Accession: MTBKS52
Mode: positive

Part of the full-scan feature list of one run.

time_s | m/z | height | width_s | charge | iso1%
951 | 576.512 | 7.0e1 | 15 | - | -
951 | 539.504 | 3.4e1 | 14 | - | -
951 | 628.529 | 3.4e1 | 6 | - | -
951 | 542.519 | 2.8e1 | 6 | - | -
952 | 620.564 | 6.6e1 | 6 | - | -
952 | 525.482 | 3.6e1 | 19 | - | -
952 | 535.464 | 3.1e1 | 4 | - | -
952 | 575.487 | 2.6e1 | 4 | - | -
952 | 511.470 | 2.2e1 | 6 | - | -
952 | 573.470 | 1.9e1 | 3 | - | -
952 | 573.360 | 1.4e1 | 6 | - | -
952 | 582.554 | 5.6e1 | 10 | - | -
952 | 644.560 | 4.6e1 | 4 | - | -
952 | 591.520 | 4.1e1 | 19 | - | -
952 | 113.971 | 3.1e1 | 4 | - | -
952 | 599.374 | 2.8e1 | 4 | - | -
952 | 686.600 | 2.7e1 | 4 | - | -
952 | 601.517 | 1.9e1 | 4 | - | -
953 | 648.592 | 6.5e1 | 9 | - | -
953 | 563.494 | 2.8e1 | 9 | - | -
953 | 661.613 | 2.4e1 | 4 | - | -
953 | 521.448 | 2.1e1 | 6 | - | -
953 | 115.970 | 1.8e1 | 7 | - | -
953 | 140.963 | 1.6e1 | 5 | - | -
953 | 629.549 | 1.6e1 | 3 | - | -
953 | 822.466 | 1.6e1 | 4 | - | -
953 | 499.480 | 1.5e1 | 5 | - | -
953 | 624.597 | 5.2e1 | 10 | - | -
953 | 508.451 | 4.1e1 | 8 | - | -
953 | 537.478 | 2.7e1 | 3 | - | -
953 | 684.598 | 2.1e1 | 6 | - | -
954 | 554.524 | 7.2e1 | 12 | - | -
954 | 567.532 | 3.7e1 | 6 | - | -
954 | 583.571 | 3.2e1 | 4 | - | -
954 | 158.963 | 2.2e1 | 6 | - | -
954 | 550.503 | 7.3e1 | 4 | - | -
954 | 553.511 | 3.8e1 | 6 | - | -
954 | 617.525 | 3.6e1 | 4 | - | -
955 | 634.580 | 5.5e1 | 19 | - | -
955 | 616.540 | 5.1e1 | 10 | - | -
